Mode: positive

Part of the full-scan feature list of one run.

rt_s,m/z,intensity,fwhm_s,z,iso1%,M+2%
594,143.962,1.9e1,7,-,-,-
595,113.016,1.3e1,11,-,-,-
595,101.074,6.1e0,6,-,-,-
595,100.011,5.1e0,4,-,-,-
595,114.980,1.0e1,4,-,-,-
595,204.977,6.9e0,4,-,-,-
596,169.983,1.9e1,5,-,-,-
596,303.888,1.0e1,5,-,-,-
596,160.984,5.1e0,3,-,-,-
597,149.021,7.1e0,3,-,-,-
597,101.014,5.1e0,6,-,-,-
597,100.513,2.8e1,6,-,-,-
598,171.155,5.9e0,4,-,-,-
598,182.982,3.9e1,4,-,-,-
598,112.518,1.2e1,5,-,-,-
598,140.952,6.1e0,2,-,-,-
599,241.889,2.6e1,3,-,-,-
599,100.014,1.2e1,9,-,-,-
599,446.265,1.3e1,6,-,-,-
599,131.968,5.1e0,5,-,-,-
600,258.898,1.2e1,3,-,-,-
600,169.977,1.8e1,4,-,-,-
601,139.994,3.1e1,3,-,-,-
601,437.191,7.1e0,4,-,-,-
602,142.971,1.0e1,6,-,-,-
602,130.970,3.6e1,56,-,-,-
602,111.520,1.7e1,6,-,-,-
602,112.523,1.5e1,4,-,-,-
602,117.965,1.2e1,4,-,-,-
603,143.962,2.0e1,4,-,-,-
604,158.013,1.1e1,4,-,-,-
605,186.963,3.6e1,6,-,-,-
606,135.124,1.0e1,4,-,-,-
606,140.964,8.1e0,5,-,-,-
606,101.079,7.8e0,5,-,-,-
606,184.991,2.4e1,9,-,-,-
606,141.003,1.5e1,8,-,-,-
606,125.971,5.8e0,4,-,-,-
606,243.896,5.1e0,4,-,-,-
607,154.996,3.9e1,7,-,-,-
607,115.966,2.0e1,5,-,-,-
608,201.015,2.5e1,10,-,-,-
608,126.963,6.1e0,5,-,-,-
608,415.214,2.1e1,4,-,-,-
609,115.969,2.6e1,6,-,-,-
609,111.986,1.9e1,11,-,-,-
609,694.404,1.8e1,3,-,-,-
609,142.963,9.1e0,6,-,-,-
609,100.011,8.1e0,4,-,-,-
609,112.957,7.1e0,6,-,-,-
610,659.371,1.8e1,3,-,-,-
610,101.018,5.3e0,3,-,-,-
611,156.988,1.1e1,6,-,-,-
611,730.303,2.7e1,4,-,-,-
611,141.001,1.2e1,5,-,-,-
612,497.318,2.5e1,9,-,-,-
612,185.984,1.3e1,4,-,-,-
612,117.962,1.0e1,7,-,-,-
612,694.414,2.8e1,4,-,-,-
612,147.970,6.1e0,5,-,-,-
613,146.978,6.1e0,4,-,-,-
613,243.890,1.0e1,7,-,-,-
613,191.178,1.0e1,5,-,-,-
613,366.148,9.7e0,5,-,-,-
613,111.117,6.1e0,9,-,-,-
614,139.986,2.5e1,4,-,-,-
614,112.520,1.6e1,8,-,-,-
614,113.020,1.5e1,7,-,-,-
614,110.520,7.9e0,5,-,-,-
614,163.996,7.1e0,4,-,-,-
614,360.309,6.1e0,5,-,-,-
615,515.346,5.3e0,5,-,-,-
615,186.967,3.8e1,7,-,-,-
615,381.270,1.7e1,6,-,-,-
615,149.031,7.1e0,4,-,-,-
617,659.368,1.7e1,5,-,-,-
617,346.302,1.4e1,3,-,-,-
617,112.968,1.3e1,9,-,-,-
617,138.983,8.1e0,4,-,-,-
617,100.959,5.1e0,4,-,-,-
617,128.952,3.3e1,6,-,-,-
617,184.992,3.0e1,4,-,-,-
618,101.071,8.1e0,5,-,-,-
618,144.978,7.1e0,3,-,-,-
618,155.995,5.1e0,4,-,-,-
618,145.955,1.2e1,5,-,-,-
618,135.121,1.0e1,6,-,-,-
619,182.985,4.1e1,14,-,-,-
619,476.289,3.7e1,2,-,-,-
619,186.962,2.7e1,5,-,-,-
619,140.958,8.1e0,6,-,-,-
620,112.523,1.1e1,4,-,-,-
620,303.884,9.1e0,5,-,-,-
620,156.979,8.1e0,4,-,-,-
620,125.969,7.1e0,4,-,-,-
621,102.036,7.1e0,2,-,-,-
621,142.992,1.5e1,4,-,-,-
622,476.277,3.2e1,6,-,-,-
622,185.993,1.5e1,4,-,-,-
622,367.145,1.6e1,6,-,-,-
622,346.297,1.4e1,3,-,-,-
623,128.957,4.5e1,24,-,-,-
623,111.984,2.1e1,5,-,-,-
623,139.991,4.3e1,9,-,-,-
623,171.992,1.0e1,3,-,-,-
624,143.963,3.1e1,9,-,-,-
624,113.017,1.4e1,3,-,-,-
624,595.284,7.1e0,2,-,-,-
624,184.985,2.1e1,6,-,-,-
624,101.013,8.1e0,6,-,-,-
625,165.989,8.7e0,6,-,-,-
625,186.969,3.1e1,5,-,-,-
625,137.969,6.6e0,5,-,-,-
625,573.244,6.6e0,3,-,-,-
626,102.093,2.1e1,20,-,-,-
626,659.377,1.6e1,4,-,-,-
626,390.332,9.9e0,4,-,-,-
626,595.305,8.1e0,3,-,-,-
626,182.982,4.2e1,4,-,-,-
626,111.981,2.2e1,4,-,-,-
626,452.248,9.1e0,3,-,-,-
627,114.975,7.1e0,5,-,-,-
627,154.962,5.1e0,5,-,-,-
627,335.269,2.9e1,9,-,-,-
627,101.512,5.1e0,10,-,-,-
628,115.968,2.7e1,9,-,-,-
628,497.319,2.2e1,4,-,-,-
628,659.361,2.0e1,6,-,-,-
628,102.034,5.1e0,5,-,-,-
628,694.408,4.4e1,11,1,51,-
628,730.295,4.2e1,6,-,-,-
628,520.287,2.8e1,4,-,-,-
628,367.158,2.3e1,6,-,-,-
628,153.013,7.1e0,3,-,-,-
629,100.014,1.1e1,16,-,-,-
629,138.977,9.1e0,3,-,-,-
630,115.969,2.9e1,11,-,-,-
630,731.277,2.2e1,4,-,-,-
630,367.152,2.7e1,5,-,-,-
630,112.962,1.1e1,4,-,-,-
631,182.992,4.2e1,4,-,-,-
631,126.972,1.1e1,3,-,-,-
631,155.989,6.1e0,6,-,-,-
631,169.982,1.4e1,4,-,-,-
631,117.961,1.1e1,4,-,-,-
631,101.010,5.1e0,4,-,-,-
632,185.993,1.9e1,4,-,-,-
632,110.520,8.1e0,4,-,-,-
632,243.885,7.1e0,5,-,-,-
633,158.018,6.1e0,5,-,-,-
633,169.977,1.0e1,4,-,-,-
634,102.095,2.1e1,12,-,-,-
634,156.991,1.2e1,5,-,-,-
634,336.273,6.1e0,4,-,-,-
635,146.978,5.1e0,2,-,-,-
635,111.987,1.6e1,7,-,-,-
635,113.019,1.4e1,8,-,-,-
635,313.917,7.1e0,5,-,-,-
635,368.311,5.1e0,5,-,-,-
636,147.972,5.1e0,4,-,-,-
637,186.966,3.2e1,4,-,-,-
637,184.989,2.3e1,2,-,-,-
637,140.964,5.5e0,4,-,-,-
637,109.522,5.1e0,5,-,-,-
638,182.984,4.4e1,12,-,-,-
638,140.995,1.6e1,3,-,-,-
639,477.293,1.8e1,4,-,-,-
639,353.271,3.6e1,5,-,-,-
639,111.523,2.7e1,19,-,-,-
639,164.004,5.1e0,3,-,-,-
640,153.015,5.8e0,4,-,-,-
640,199.992,5.1e0,6,-,-,-
641,201.017,2.5e1,5,-,-,-
641,515.327,5.1e0,8,-,-,-
642,102.133,6.6e0,6,-,-,-
642,101.512,6.1e0,3,-,-,-
642,145.964,6.1e0,7,-,-,-
642,492.285,1.3e1,8,-,-,-
642,145.956,1.2e1,6,-,-,-
642,313.916,8.1e0,2,-,-,-
642,204.976,5.1e0,5,-,-,-
643,111.983,1.3e1,4,-,-,-
643,144.989,9.1e0,9,-,-,-
643,128.953,3.0e1,3,-,-,-
643,102.028,9.0e0,4,-,-,-
644,159.960,6.1e0,4,-,-,-
644,242.889,6.1e0,4,-,-,-
644,241.891,2.3e1,9,-,-,-
645,595.297,8.1e0,6,-,-,-
645,184.990,2.5e1,8,-,-,-
646,353.275,4.4e1,6,1,32,-
646,730.285,1.5e1,5,-,-,-
646,261.217,7.6e0,5,-,-,-
647,165.992,1.3e1,3,-,-,-
647,114.021,6.7e0,3,-,-,-
647,306.890,5.1e0,4,-,-,-
647,125.969,7.1e0,3,-,-,-
648,110.021,4.3e1,163,-,-,-
648,138.984,9.1e0,4,-,-,-
648,117.960,9.1e0,5,-,-,-
